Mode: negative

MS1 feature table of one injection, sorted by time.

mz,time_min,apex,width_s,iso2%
118.993,4.10,9.1e0,3,-
509.056,4.10,7.1e0,3,-
206.973,4.12,1.4e1,3,-
403.163,4.12,1.4e1,3,-
103.923,4.12,9.1e0,6,-
758.248,4.13,8.4e0,4,-
759.202,4.13,4.1e0,4,-
165.909,4.14,5.1e0,5,-
183.019,4.14,2.0e1,4,-
939.299,4.14,6.1e0,4,-
115.920,4.17,7.1e0,4,-
657.161,4.18,1.8e1,3,-
134.869,4.19,5.1e0,4,-
447.050,4.19,2.3e1,7,-
741.234,4.19,1.0e1,3,-
624.183,4.19,8.1e0,2,-
769.197,4.20,3.0e1,4,-
163.039,4.20,1.4e1,4,-
174.884,4.20,8.1e0,5,-
162.980,4.20,8.1e0,6,-
581.200,4.20,6.5e0,5,-
579.192,4.23,7.1e0,3,-
146.939,4.24,1.2e1,14,-
172.863,4.24,5.4e0,5,-
747.248,4.25,2.2e1,4,-
973.368,4.25,4.1e0,4,-
102.949,4.25,2.2e1,30,-
748.239,4.25,7.1e0,4,-
117.928,4.25,6.7e0,5,-
202.055,4.27,1.6e1,3,-
160.038,4.28,3.2e1,3,-
335.054,4.28,2.6e1,5,-
647.071,4.28,1.8e1,5,-
183.015,4.28,1.6e1,6,-
103.921,4.28,1.2e1,8,-
100.941,4.28,1.0e1,4,-
178.984,4.28,7.7e0,3,-
161.047,4.29,2.6e1,3,-
667.195,4.29,1.7e1,3,-
915.275,4.29,1.7e1,4,-
